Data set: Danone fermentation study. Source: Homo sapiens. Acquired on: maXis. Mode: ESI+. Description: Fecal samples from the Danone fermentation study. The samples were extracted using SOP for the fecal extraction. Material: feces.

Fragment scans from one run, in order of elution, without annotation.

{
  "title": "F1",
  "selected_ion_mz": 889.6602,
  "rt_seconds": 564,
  "peak_list": {"117.090": 999, "273.187": 896, "244.166": 737, "888.105": 700, "175.132": 677, "887.603": 676, "215.146": 630, "302.208": 622, "101.095": 545, "186.125": 532, "447.296": 489, "331.228": 486, "99.079": 459, "233.174": 444, "737.505": 441, "679.461": 406, "563.378": 397, "795.541": 375, "621.422": 373, "389.253": 368, "115.075": 351, "505.339": 346}
}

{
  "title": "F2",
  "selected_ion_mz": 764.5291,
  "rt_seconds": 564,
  "peak_list": {"764.529": 999, "762.871": 197, "762.527": 165, "101.070": 116, "438.288": 98, "467.309": 98, "99.080": 88, "117.089": 81, "737.508": 77, "175.132": 74, "87.044": 57, "679.466": 56, "763.011": 53, "325.220": 49, "273.191": 49, "583.389": 48, "621.415": 47, "438.790": 45, "233.177": 45, "313.198": 45, "505.334": 45, "389.249": 43}
}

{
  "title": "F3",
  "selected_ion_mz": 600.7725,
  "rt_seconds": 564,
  "peak_list": {"447.295": 999, "175.132": 815, "409.270": 711, "389.251": 625, "247.829": 561, "215.146": 539, "81.030": 536, "467.311": 516, "117.089": 511, "186.126": 508, "302.210": 491, "563.382": 455, "505.342": 430, "233.176": 369, "273.189": 367, "228.823": 347, "267.180": 339, "380.250": 331, "390.256": 324, "438.793": 314, "331.225": 309, "380.756": 288}
}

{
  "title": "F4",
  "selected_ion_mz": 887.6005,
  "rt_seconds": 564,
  "peak_list": {"887.600": 999, "563.380": 979, "117.090": 905, "679.460": 865, "175.133": 826, "737.506": 812, "505.334": 810, "215.145": 782, "389.253": 761, "621.416": 730, "273.187": 648, "233.173": 604, "244.166": 601, "302.208": 569, "99.079": 527, "795.546": 496, "853.596": 472, "157.123": 453, "186.126": 451, "447.293": 436, "101.095": 415, "331.229": 411}
}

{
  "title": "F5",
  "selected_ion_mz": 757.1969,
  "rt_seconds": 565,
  "peak_list": {"467.309": 999, "117.090": 870, "389.249": 612, "267.175": 610, "175.134": 528, "737.500": 516, "447.293": 506, "157.121": 501, "496.330": 473, "233.174": 410, "409.266": 410, "563.380": 397, "101.094": 385, "87.042": 377, "438.290": 375, "621.419": 369, "467.812": 346, "99.080": 334, "186.123": 324, "445.235": 285, "215.144": 279, "525.361": 279}
}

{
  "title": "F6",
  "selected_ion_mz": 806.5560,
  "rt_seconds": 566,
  "peak_list": {"806.558": 999, "802.608": 247, "803.605": 232, "804.092": 219, "804.578": 186, "117.089": 105, "677.445": 94, "99.076": 79, "157.123": 75, "759.520": 75, "233.169": 72, "802.540": 72, "115.078": 71, "466.300": 62, "350.265": 61, "801.605": 57, "429.287": 54, "775.999": 54, "784.383": 54, "329.248": 53, "337.103": 51, "795.553": 51}
}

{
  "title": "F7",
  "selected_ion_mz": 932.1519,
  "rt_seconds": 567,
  "peak_list": {"932.150": 999, "930.642": 312, "929.676": 230, "929.177": 172, "930.169": 84, "117.091": 62, "928.165": 49, "929.082": 40, "903.142": 39, "853.582": 39, "621.416": 38, "215.150": 30, "175.133": 28, "679.468": 27, "186.130": 27, "447.293": 27, "302.229": 26, "231.159": 26, "902.614": 25, "737.502": 24, "87.043": 23, "903.624": 23}
}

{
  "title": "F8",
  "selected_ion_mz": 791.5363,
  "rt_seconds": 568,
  "peak_list": {"791.534": 999, "789.048": 278, "789.550": 219, "206.139": 126, "99.079": 123, "235.159": 110, "157.121": 102, "787.541": 96, "117.089": 88, "87.041": 85, "788.542": 84, "769.038": 80, "747.482": 71, "768.539": 65, "227.192": 61, "787.623": 60, "215.166": 59, "505.336": 57, "760.048": 56, "264.191": 54, "445.229": 52, "769.544": 51}
}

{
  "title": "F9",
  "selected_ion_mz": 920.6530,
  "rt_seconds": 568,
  "peak_list": {"117.090": 999, "273.187": 804, "175.135": 780, "244.165": 720, "917.119": 688, "789.993": 530, "291.212": 452, "215.144": 448, "916.622": 446, "917.622": 440, "302.211": 435, "101.094": 382, "677.978": 371, "331.229": 341, "621.420": 341, "680.474": 334, "233.175": 315, "99.079": 298, "565.967": 283, "157.122": 272, "505.326": 249, "737.510": 236}
}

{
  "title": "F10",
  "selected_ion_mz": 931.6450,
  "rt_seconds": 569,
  "peak_list": {"931.646": 999, "929.670": 223, "929.169": 151, "928.664": 49, "737.511": 33, "621.429": 32, "117.090": 32, "928.174": 27, "679.461": 26, "622.425": 21, "795.547": 20, "505.337": 19, "853.582": 17, "927.701": 17, "389.253": 17, "921.181": 15, "563.376": 15, "680.468": 13, "738.501": 13, "244.166": 12, "447.294": 12, "854.592": 12}
}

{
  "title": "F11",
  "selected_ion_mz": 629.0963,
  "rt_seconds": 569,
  "peak_list": {"629.096": 999, "286.860": 56, "117.090": 54, "409.271": 52, "627.433": 52, "186.124": 47, "81.028": 45, "447.294": 45, "175.131": 43, "331.210": 38, "305.873": 36, "505.334": 36, "627.487": 35, "325.193": 35, "525.354": 32, "626.493": 32, "621.414": 28, "564.382": 27, "206.144": 26, "438.287": 26, "626.422": 26, "233.176": 25}
}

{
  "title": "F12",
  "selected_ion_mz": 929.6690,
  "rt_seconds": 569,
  "peak_list": {"929.670": 999, "117.090": 291, "621.423": 276, "563.374": 267, "737.498": 257, "115.075": 255, "175.136": 189, "99.078": 182, "796.546": 176, "680.462": 175, "447.295": 171, "679.448": 159, "505.331": 149, "795.554": 139, "622.427": 134, "448.300": 122, "853.587": 120, "389.255": 102, "157.121": 94, "603.405": 92, "927.693": 91, "564.385": 90}
}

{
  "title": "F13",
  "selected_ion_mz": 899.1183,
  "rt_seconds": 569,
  "peak_list": {"899.121": 999, "87.043": 449, "879.099": 327, "878.597": 283, "81.031": 243, "897.149": 201, "896.640": 200, "621.425": 141, "879.602": 138, "117.094": 124, "679.458": 111, "563.381": 103, "457.284": 92, "229.145": 85, "175.132": 78, "707.450": 78, "891.645": 76, "738.504": 74, "118.095": 69, "737.522": 68, "821.092": 68, "823.533": 67}
}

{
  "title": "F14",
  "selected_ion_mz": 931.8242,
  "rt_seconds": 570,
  "peak_list": {"931.823": 999, "929.344": 190, "929.846": 172, "928.846": 35, "679.588": 31, "737.643": 29, "117.112": 29, "928.342": 27, "795.692": 26, "621.539": 22, "505.423": 20, "563.483": 19, "175.167": 18, "853.752": 17, "921.324": 14, "738.649": 14, "447.375": 13, "99.096": 12, "101.113": 12, "912.804": 12, "911.784": 11, "291.270": 11}
}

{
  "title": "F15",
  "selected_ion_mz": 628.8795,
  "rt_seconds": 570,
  "peak_list": {"628.879": 999, "117.113": 74, "247.878": 44, "115.097": 43, "81.046": 40, "305.927": 38, "186.159": 36, "625.614": 35, "267.232": 35, "302.265": 35, "467.398": 35, "447.374": 33, "505.429": 33, "626.617": 32, "621.540": 30, "625.442": 30, "175.163": 27, "331.282": 25, "273.240": 24, "438.374": 23, "496.425": 23, "627.229": 22}
}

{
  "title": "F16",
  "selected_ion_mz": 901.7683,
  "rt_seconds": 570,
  "peak_list": {"901.769": 999, "899.792": 291, "899.292": 252, "87.060": 232, "879.266": 109, "878.756": 60, "81.045": 44, "880.267": 43, "879.772": 42, "99.099": 38, "203.168": 34, "897.837": 29, "898.347": 27, "117.111": 25, "175.164": 24, "587.667": 24, "337.174": 22, "229.186": 20, "823.690": 20, "899.454": 20, "850.247": 19, "505.427": 19}
}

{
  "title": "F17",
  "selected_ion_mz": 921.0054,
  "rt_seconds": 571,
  "peak_list": {"917.472": 999, "916.969": 754, "117.135": 691, "175.199": 608, "215.227": 507, "917.976": 490, "273.290": 473, "233.264": 410, "302.321": 401, "244.256": 396, "186.196": 381, "331.353": 361, "157.181": 359, "101.132": 309, "115.117": 301, "99.118": 290, "563.591": 280, "87.077": 279, "505.523": 277, "679.717": 250, "795.839": 229, "418.453": 226}
}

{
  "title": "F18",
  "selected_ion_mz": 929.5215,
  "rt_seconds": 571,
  "peak_list": {"929.522": 999, "563.591": 313, "621.656": 306, "679.716": 276, "737.778": 276, "447.466": 228, "853.905": 226, "795.850": 223, "389.404": 213, "117.133": 182, "680.721": 154, "505.524": 130, "927.050": 129, "115.118": 128, "99.118": 126, "911.969": 120, "622.656": 117, "157.183": 102, "564.592": 96, "619.644": 96, "927.563": 94, "912.976": 90}
}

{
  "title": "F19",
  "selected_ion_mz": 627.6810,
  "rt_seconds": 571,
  "peak_list": {"117.135": 999, "625.739": 881, "186.193": 821, "81.060": 685, "447.463": 658, "505.527": 644, "267.279": 584, "389.399": 565, "247.925": 557, "99.117": 489, "175.203": 475, "409.428": 461, "244.258": 453, "101.134": 418, "621.656": 410, "627.684": 380, "563.596": 352, "215.228": 325, "380.391": 325, "445.450": 325, "622.660": 319, "371.380": 314}
}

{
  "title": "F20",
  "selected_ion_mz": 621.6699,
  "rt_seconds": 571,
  "peak_list": {"619.604": 999, "117.136": 741, "175.199": 730, "447.460": 706, "619.671": 706, "619.314": 582, "409.421": 484, "331.336": 438, "380.391": 423, "313.323": 410, "157.182": 405, "438.450": 402, "273.288": 384, "267.278": 372, "215.226": 367, "618.980": 358, "244.262": 313, "467.485": 313, "387.388": 276, "554.590": 276, "247.920": 267, "371.378": 260}
}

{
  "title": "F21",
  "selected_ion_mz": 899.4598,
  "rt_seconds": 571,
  "peak_list": {"899.462": 999, "87.075": 345, "878.928": 344, "896.981": 222, "879.430": 218, "879.934": 191, "897.474": 124, "203.198": 106, "115.117": 89, "895.946": 86, "175.200": 72, "880.449": 68, "895.442": 60, "117.131": 59, "255.248": 58, "261.275": 54, "81.061": 50, "157.179": 50, "319.328": 50, "215.221": 47, "881.923": 46, "337.230": 45}
}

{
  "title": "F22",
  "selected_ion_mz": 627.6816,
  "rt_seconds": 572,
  "peak_list": {"267.279": 999, "99.117": 885, "244.259": 866, "117.135": 790, "215.226": 780, "81.061": 771, "625.748": 704, "621.658": 693, "186.194": 683, "344.699": 674, "273.291": 659, "247.923": 645, "175.199": 643, "447.466": 620, "305.987": 525, "325.343": 525, "438.452": 481, "233.261": 438, "389.396": 426, "302.323": 417, "505.524": 403, "248.257": 396}
}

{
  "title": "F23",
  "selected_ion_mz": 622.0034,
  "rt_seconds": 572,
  "peak_list": {"619.599": 999, "447.467": 730, "175.197": 603, "215.227": 597, "81.060": 573, "186.194": 569, "247.925": 557, "99.117": 551, "409.427": 539, "117.134": 537, "619.676": 494, "115.118": 492, "618.979": 478, "244.260": 456, "389.401": 412, "467.998": 408, "331.346": 392, "505.522": 388, "619.310": 374, "351.357": 366, "563.590": 364, "267.277": 344}
}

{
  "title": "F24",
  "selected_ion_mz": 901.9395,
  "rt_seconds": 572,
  "peak_list": {"901.943": 999, "899.463": 364, "899.967": 280, "87.077": 131, "878.931": 93, "879.432": 86, "200.199": 51, "897.995": 37, "117.135": 35, "175.200": 32, "879.925": 31, "203.205": 31, "399.397": 31, "899.013": 31, "880.444": 26, "287.291": 23, "900.278": 22, "850.892": 22, "244.262": 21, "591.587": 21, "795.847": 21, "157.186": 20}
}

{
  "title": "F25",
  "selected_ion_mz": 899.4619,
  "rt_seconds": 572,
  "peak_list": {"899.463": 999, "87.076": 481, "879.423": 295, "879.935": 277, "896.983": 249, "878.929": 239, "117.135": 211, "897.470": 177, "175.200": 125, "880.438": 124, "679.713": 103, "233.260": 102, "229.228": 97, "359.337": 93, "895.450": 93, "337.235": 92, "842.220": 88, "850.396": 88, "897.900": 86, "533.532": 82, "115.119": 81, "841.561": 80}
}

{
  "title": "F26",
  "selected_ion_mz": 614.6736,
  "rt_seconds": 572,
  "peak_list": {"117.135": 999, "175.201": 860, "215.231": 620, "108.126": 599, "99.118": 554, "137.158": 481, "87.076": 415, "505.530": 338, "447.464": 334, "157.185": 314, "166.195": 310, "233.261": 304, "389.394": 302, "115.120": 297, "186.195": 274, "195.879": 270, "206.216": 265, "291.328": 265, "563.583": 237, "611.612": 216, "611.712": 201, "389.445": 199}
}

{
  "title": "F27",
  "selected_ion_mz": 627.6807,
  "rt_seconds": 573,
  "peak_list": {"505.526": 999, "267.279": 995, "215.226": 950, "175.200": 917, "305.987": 886, "621.665": 836, "247.924": 824, "447.464": 817, "117.135": 794, "625.740": 787, "233.263": 727, "273.289": 706, "325.342": 668, "344.696": 631, "563.588": 623, "186.196": 616, "389.401": 588, "244.259": 579, "101.134": 524, "438.459": 509, "627.681": 509, "313.317": 501}
}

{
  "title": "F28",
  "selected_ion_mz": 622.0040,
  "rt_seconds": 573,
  "peak_list": {"175.199": 999, "619.313": 967, "247.921": 964, "438.452": 962, "619.597": 947, "81.061": 927, "117.134": 900, "273.289": 898, "157.182": 862, "619.665": 853, "186.194": 845, "447.461": 808, "389.403": 783, "267.279": 682, "618.977": 615, "438.956": 595, "496.516": 595, "233.264": 590, "467.490": 582, "244.257": 560, "563.591": 508, "305.988": 501}
}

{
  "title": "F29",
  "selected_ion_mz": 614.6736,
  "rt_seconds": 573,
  "peak_list": {"117.134": 999, "108.127": 826, "175.200": 573, "233.260": 443, "611.642": 433, "99.116": 414, "215.233": 387, "563.590": 315, "166.190": 303, "186.193": 295, "447.463": 288, "137.158": 284, "115.117": 272, "389.406": 259, "195.882": 220, "204.230": 216, "87.078": 208, "291.328": 202, "505.532": 200, "331.350": 192, "196.213": 189, "157.180": 187}
}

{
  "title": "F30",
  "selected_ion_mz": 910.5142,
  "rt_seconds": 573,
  "peak_list": {"117.134": 999, "175.200": 839, "233.264": 708, "99.118": 513, "291.328": 496, "87.076": 444, "101.135": 389, "262.294": 356, "157.183": 327, "349.390": 313, "108.124": 268, "204.229": 261, "115.119": 236, "195.222": 214, "378.416": 205, "291.834": 192, "367.408": 189, "465.514": 181, "234.267": 167, "657.729": 157, "200.200": 150, "320.360": 148}
}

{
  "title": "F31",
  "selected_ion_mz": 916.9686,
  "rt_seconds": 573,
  "peak_list": {"916.969": 999, "175.199": 404, "117.135": 373, "679.720": 338, "389.401": 296, "914.486": 280, "115.118": 268, "447.463": 267, "505.526": 260, "914.992": 225, "233.264": 219, "302.324": 212, "273.288": 209, "215.229": 202, "244.256": 201, "621.657": 201, "853.908": 195, "101.135": 186, "737.774": 185, "563.594": 181, "157.180": 167, "99.118": 151}
}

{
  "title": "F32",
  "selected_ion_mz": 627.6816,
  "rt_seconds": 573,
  "peak_list": {"247.925": 999, "267.278": 958, "117.135": 921, "99.118": 904, "186.195": 709, "81.061": 659, "625.738": 653, "244.259": 650, "505.528": 637, "438.453": 621, "621.661": 606, "389.399": 560, "447.458": 559, "233.263": 537, "273.291": 531, "409.423": 523, "215.227": 505, "325.345": 503, "305.990": 469, "563.589": 457, "157.163": 438, "344.701": 395}
}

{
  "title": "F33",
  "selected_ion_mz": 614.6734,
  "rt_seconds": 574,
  "peak_list": {"117.135": 999, "108.125": 897, "233.262": 661, "389.399": 618, "115.118": 575, "175.201": 492, "505.530": 461, "137.160": 402, "157.180": 371, "186.196": 354, "215.228": 342, "87.076": 318, "166.190": 281, "101.136": 269, "611.629": 236, "244.260": 217, "99.120": 202, "611.693": 197, "612.638": 193, "79.096": 188, "224.255": 167, "81.062": 162}
}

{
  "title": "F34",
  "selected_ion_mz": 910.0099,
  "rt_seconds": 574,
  "peak_list": {"233.262": 999, "175.198": 949, "117.135": 916, "99.118": 796, "291.325": 607, "115.119": 557, "87.076": 542, "157.181": 516, "262.294": 428, "349.395": 412, "204.231": 392, "159.200": 292, "101.135": 266, "108.129": 250, "378.424": 226, "233.766": 216, "195.222": 210, "234.264": 197, "173.183": 195, "166.192": 190, "407.452": 190, "215.243": 181}
}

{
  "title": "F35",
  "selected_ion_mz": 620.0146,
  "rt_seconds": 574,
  "peak_list": {"117.135": 999, "505.526": 691, "409.424": 652, "447.461": 640, "175.198": 638, "438.451": 632, "186.195": 587, "81.060": 583, "247.924": 577, "438.960": 491, "525.554": 483, "215.229": 428, "244.261": 420, "467.486": 414, "99.117": 404, "101.134": 404, "563.594": 375, "389.400": 359, "467.988": 343, "380.389": 334, "380.890": 332, "233.260": 328}
}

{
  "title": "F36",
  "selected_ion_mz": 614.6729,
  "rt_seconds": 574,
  "peak_list": {"117.135": 999, "175.200": 962, "137.158": 719, "108.126": 621, "215.231": 609, "233.264": 606, "186.195": 489, "81.060": 411, "99.118": 391, "166.191": 390, "447.468": 380, "244.258": 367, "101.134": 360, "389.398": 353, "195.879": 350, "195.223": 334, "157.162": 282, "115.117": 266, "505.529": 237, "611.625": 219, "612.122": 211, "157.181": 208}
}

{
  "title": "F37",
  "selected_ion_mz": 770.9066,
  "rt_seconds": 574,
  "peak_list": {"752.887": 999, "590.775": 615, "572.758": 302, "753.887": 255, "591.783": 238, "754.894": 122, "233.265": 118, "87.075": 110, "573.765": 107, "99.118": 101, "175.200": 93, "485.482": 93, "768.876": 83, "560.753": 75, "767.913": 74, "115.121": 73, "117.142": 69, "337.230": 68, "389.393": 67, "166.189": 64, "767.823": 64, "313.319": 63}
}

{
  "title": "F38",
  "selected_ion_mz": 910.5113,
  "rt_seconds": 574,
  "peak_list": {"233.264": 999, "117.134": 973, "175.198": 932, "99.119": 516, "157.182": 513, "87.075": 420, "262.297": 418, "291.328": 407, "262.796": 376, "115.117": 329, "204.234": 303, "349.393": 239, "166.190": 224, "101.135": 218, "378.426": 216, "483.537": 202, "137.158": 194, "215.244": 170, "358.403": 159, "541.599": 159, "465.524": 155, "195.223": 154}
}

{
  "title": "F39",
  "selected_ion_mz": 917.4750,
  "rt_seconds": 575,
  "peak_list": {"917.474": 999, "737.779": 517, "621.652": 507, "117.135": 496, "175.198": 470, "679.719": 459, "505.527": 412, "795.848": 407, "273.291": 405, "563.594": 397, "99.118": 355, "389.400": 329, "447.468": 327, "244.258": 318, "331.354": 318, "233.264": 303, "302.322": 299, "101.133": 297, "853.911": 266, "157.181": 247, "914.995": 242, "215.226": 229}
}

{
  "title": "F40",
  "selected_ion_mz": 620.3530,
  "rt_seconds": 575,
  "peak_list": {"447.464": 999, "117.135": 936, "409.424": 932, "247.924": 835, "380.393": 801, "389.398": 795, "186.195": 719, "273.292": 681, "175.201": 654, "81.060": 641, "233.262": 602, "438.455": 601, "505.529": 559, "267.277": 514, "215.226": 470, "248.257": 428, "467.489": 420, "157.164": 393, "101.134": 353, "331.349": 351, "313.317": 348, "331.335": 346}
}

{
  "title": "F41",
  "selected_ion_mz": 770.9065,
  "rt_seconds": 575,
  "peak_list": {"752.888": 999, "590.772": 805, "753.886": 660, "591.779": 506, "572.755": 329, "87.074": 184, "767.882": 161, "573.764": 155, "574.785": 151, "175.197": 139, "770.915": 137, "233.266": 119, "117.137": 117, "608.786": 113, "754.902": 107, "145.145": 105, "768.889": 90, "287.302": 88, "389.404": 82, "768.307": 82, "101.130": 72, "349.396": 72}
}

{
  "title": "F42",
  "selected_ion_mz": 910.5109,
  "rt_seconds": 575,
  "peak_list": {"233.263": 999, "175.200": 859, "117.135": 764, "108.126": 686, "87.076": 510, "204.232": 456, "262.298": 447, "101.134": 346, "159.197": 307, "291.328": 288, "115.118": 283, "99.117": 253, "320.356": 234, "166.188": 210, "157.184": 201, "133.132": 190, "195.218": 173, "145.154": 171, "176.202": 169, "224.255": 160, "407.457": 132, "349.385": 128}
}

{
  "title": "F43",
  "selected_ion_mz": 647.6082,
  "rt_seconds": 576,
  "peak_list": {"337.234": 999, "647.608": 249, "338.232": 62, "175.197": 37, "337.180": 33, "644.704": 31, "645.732": 31, "481.449": 25, "81.058": 21, "408.426": 21, "215.232": 20, "645.810": 20}
}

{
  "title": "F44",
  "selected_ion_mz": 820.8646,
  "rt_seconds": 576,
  "peak_list": {"820.866": 999, "818.893": 458, "818.387": 413, "764.823": 189, "764.491": 176, "816.875": 152, "765.490": 121, "99.117": 111, "765.139": 110, "337.237": 85, "157.179": 80, "117.134": 74, "798.372": 55, "818.813": 55, "797.854": 54, "206.218": 54, "817.866": 50, "215.249": 49, "816.413": 48, "175.194": 46, "818.543": 46, "234.272": 45}
}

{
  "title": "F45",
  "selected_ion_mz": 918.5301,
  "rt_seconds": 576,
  "peak_list": {"916.972": 999, "117.134": 839, "175.199": 816, "244.258": 750, "737.784": 720, "621.655": 714, "505.527": 707, "679.717": 706, "302.323": 679, "360.391": 636, "273.290": 580, "101.134": 565, "563.588": 555, "795.846": 542, "447.469": 523, "215.230": 501, "157.182": 485, "331.352": 468, "99.117": 452, "389.399": 426, "186.194": 417, "115.119": 374}
}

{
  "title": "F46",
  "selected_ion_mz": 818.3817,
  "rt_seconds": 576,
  "peak_list": {"815.872": 999, "816.371": 822, "814.847": 814, "815.350": 559, "818.383": 521, "816.877": 443, "764.808": 428, "337.235": 264, "99.118": 242, "798.871": 185, "117.136": 164, "158.182": 150, "535.466": 137, "264.275": 133, "765.147": 131, "798.363": 122, "765.771": 107, "797.844": 105, "157.173": 102, "229.738": 102, "235.758": 96, "293.324": 96}
}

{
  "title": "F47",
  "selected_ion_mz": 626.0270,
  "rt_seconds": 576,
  "peak_list": {"247.923": 999, "81.061": 780, "621.657": 735, "447.466": 713, "505.529": 629, "267.278": 587, "563.589": 539, "305.987": 507, "117.135": 482, "186.194": 461, "438.453": 442, "99.116": 413, "389.400": 405, "496.517": 386, "409.419": 383, "115.119": 342, "215.228": 332, "380.390": 329, "467.487": 308, "273.292": 305, "467.987": 298, "448.465": 287}
}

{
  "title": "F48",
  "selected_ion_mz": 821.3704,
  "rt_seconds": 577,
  "peak_list": {"821.367": 999, "818.390": 282, "819.395": 267, "818.893": 248, "765.144": 132, "798.350": 117, "764.823": 115, "157.181": 92, "337.237": 82, "117.138": 70, "764.479": 66, "797.848": 64, "264.286": 63, "99.118": 52, "817.953": 50, "817.883": 49, "215.247": 45, "233.263": 45, "235.251": 44, "777.842": 39, "175.194": 38, "798.862": 35}
}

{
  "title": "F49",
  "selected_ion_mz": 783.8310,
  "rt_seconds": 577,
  "peak_list": {"783.828": 999, "781.839": 244, "445.407": 166, "782.171": 148, "780.834": 123, "87.076": 113, "779.819": 104, "117.132": 93, "81.061": 92, "101.112": 89, "679.719": 80, "781.505": 77, "781.946": 74, "186.193": 59, "780.778": 59, "157.184": 57, "337.232": 57, "780.498": 56, "371.383": 54, "780.899": 53, "215.227": 52, "775.527": 52}
}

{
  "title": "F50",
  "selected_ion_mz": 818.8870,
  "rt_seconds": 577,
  "peak_list": {"818.894": 999, "815.868": 900, "816.375": 835, "764.817": 522, "815.334": 487, "816.870": 487, "764.488": 484, "814.841": 383, "816.907": 348, "337.245": 259, "157.186": 249, "798.353": 193, "765.160": 190, "101.136": 162, "797.857": 143, "429.455": 136, "765.489": 132, "814.970": 132, "817.382": 132, "768.835": 127, "629.677": 120, "792.320": 118}
}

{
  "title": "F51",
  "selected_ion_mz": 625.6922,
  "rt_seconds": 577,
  "peak_list": {"247.923": 999, "447.460": 920, "563.588": 903, "117.134": 850, "409.425": 850, "389.399": 782, "81.062": 745, "621.652": 704, "267.281": 701, "467.984": 642, "467.487": 623, "305.990": 593, "215.231": 553, "186.195": 537, "380.393": 515, "99.117": 492, "505.526": 486, "438.953": 478, "371.382": 477, "438.451": 461, "331.336": 458, "175.202": 446}
}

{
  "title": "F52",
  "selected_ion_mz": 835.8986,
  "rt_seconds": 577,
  "peak_list": {"835.895": 999, "833.411": 270, "117.135": 234, "833.925": 215, "337.233": 162, "175.200": 156, "99.115": 155, "302.320": 104, "447.466": 96, "783.828": 90, "331.334": 85, "409.428": 77, "200.196": 76, "563.574": 75, "369.946": 69, "833.848": 69, "371.388": 68, "325.346": 64, "157.179": 63, "215.221": 63, "467.478": 59, "409.922": 57}
}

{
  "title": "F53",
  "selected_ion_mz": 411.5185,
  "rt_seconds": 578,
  "peak_list": {"123.126": 999, "135.169": 911, "409.429": 771, "81.098": 719, "163.167": 666, "109.147": 631, "157.146": 614, "373.115": 614, "137.148": 561, "333.285": 561, "123.999": 526, "161.158": 526, "147.178": 491, "226.114": 491, "347.279": 491, "220.110": 456, "230.246": 456, "83.115": 438, "97.097": 438, "115.985": 438, "164.180": 438, "298.759": 438}
}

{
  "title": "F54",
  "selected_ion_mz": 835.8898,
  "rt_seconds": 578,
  "peak_list": {"835.896": 999, "833.924": 245, "833.413": 209, "87.075": 91, "783.484": 90, "337.229": 86, "784.504": 77, "157.184": 76, "117.123": 69, "783.839": 59, "325.676": 56, "783.160": 56, "737.786": 54, "583.627": 54, "784.159": 53, "244.262": 52, "81.061": 49, "795.848": 47, "669.744": 46, "81.101": 45, "271.321": 45, "661.698": 45}
}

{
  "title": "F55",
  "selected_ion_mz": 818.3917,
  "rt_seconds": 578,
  "peak_list": {"815.865": 999, "814.844": 972, "816.367": 652, "815.348": 523, "818.386": 496, "816.876": 471, "815.924": 386, "157.183": 333, "99.117": 296, "764.818": 225, "117.136": 220, "764.482": 218, "791.848": 191, "798.367": 184, "81.061": 181, "765.487": 172, "337.231": 163, "765.152": 149, "295.298": 135, "536.481": 129, "87.079": 122, "233.259": 122}
}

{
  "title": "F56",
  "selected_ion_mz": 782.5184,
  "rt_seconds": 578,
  "peak_list": {"779.809": 999, "779.851": 838, "87.076": 644, "175.199": 644, "782.513": 603, "117.134": 597, "99.118": 530, "780.845": 483, "233.269": 449, "679.725": 443, "123.137": 389, "447.466": 382, "780.548": 376, "778.925": 362, "583.614": 349, "383.727": 329, "438.452": 329, "262.297": 315, "554.579": 315, "376.345": 302, "475.465": 302, "780.188": 302}
}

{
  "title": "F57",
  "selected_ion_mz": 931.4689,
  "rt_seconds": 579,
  "peak_list": {"929.521": 999, "931.474": 882, "928.500": 281, "929.000": 267, "737.789": 158, "563.590": 156, "621.656": 143, "679.717": 125, "505.530": 107, "795.844": 102, "853.909": 102, "87.076": 100, "175.199": 92, "99.117": 72, "680.721": 68, "117.135": 67, "796.853": 65, "908.468": 62, "921.509": 62, "389.402": 62, "233.261": 59, "927.542": 58}
}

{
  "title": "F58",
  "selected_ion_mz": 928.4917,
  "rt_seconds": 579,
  "peak_list": {"928.499": 999, "795.846": 759, "621.657": 730, "737.786": 730, "447.463": 708, "505.531": 634, "679.718": 624, "563.590": 594, "87.076": 587, "175.200": 517, "117.134": 477, "99.117": 443, "389.401": 383, "738.798": 356, "853.910": 354, "506.532": 349, "907.960": 341, "908.457": 326, "622.660": 274, "680.730": 261, "796.850": 258, "81.062": 249}
}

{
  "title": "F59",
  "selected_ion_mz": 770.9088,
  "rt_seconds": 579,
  "peak_list": {"590.778": 999, "752.893": 643, "572.763": 409, "591.774": 333, "753.893": 331, "754.898": 283, "573.770": 172, "108.126": 139, "767.895": 130, "175.199": 128, "157.183": 120, "262.276": 120, "345.864": 118, "117.134": 112, "563.596": 112, "87.073": 103, "244.276": 101, "608.795": 99, "768.890": 93, "200.211": 91, "337.235": 89, "273.291": 87}
}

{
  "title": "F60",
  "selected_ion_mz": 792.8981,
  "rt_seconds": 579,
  "peak_list": {"792.899": 999, "337.229": 43, "788.829": 43, "789.857": 37, "176.207": 33, "482.489": 32, "789.349": 31, "100.120": 31, "133.137": 30, "101.114": 28, "121.070": 26, "87.075": 24, "789.776": 24, "638.332": 23, "455.455": 21, "177.189": 21, "535.555": 19, "737.777": 19, "748.767": 19, "226.196": 18, "295.965": 18, "368.443": 18}
}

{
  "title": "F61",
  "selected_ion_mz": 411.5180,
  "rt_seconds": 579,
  "peak_list": {"364.028": 999, "173.198": 911, "202.253": 823, "382.210": 823, "215.227": 793, "358.116": 764, "355.434": 735, "127.018": 646, "135.167": 646, "187.151": 646, "287.164": 646, "370.097": 617, "215.091": 588, "392.071": 558, "409.245": 558, "175.177": 529, "184.194": 529, "229.251": 529, "261.188": 529, "160.187": 500, "150.155": 470, "409.446": 470}
}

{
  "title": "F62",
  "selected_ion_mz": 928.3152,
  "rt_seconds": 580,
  "peak_list": {"928.321": 999, "87.059": 372, "795.694": 284, "908.283": 278, "907.783": 275, "853.750": 273, "926.344": 270, "117.112": 269, "621.534": 264, "505.428": 256, "389.321": 253, "679.592": 248, "175.166": 241, "737.646": 241, "447.379": 222, "563.482": 215, "925.843": 202, "908.796": 196, "920.846": 164, "331.293": 126, "911.794": 124, "921.330": 108}
}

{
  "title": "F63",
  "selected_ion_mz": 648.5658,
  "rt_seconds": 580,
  "peak_list": {"337.169": 999, "648.568": 581, "338.173": 140, "175.166": 75, "233.218": 61, "117.112": 55, "302.266": 49, "646.582": 49, "99.103": 38, "215.182": 35, "247.878": 32, "186.159": 31, "467.400": 31, "244.214": 28, "621.534": 28, "345.302": 25, "647.060": 25, "646.904": 23, "645.617": 23, "644.027": 21, "273.240": 20}
}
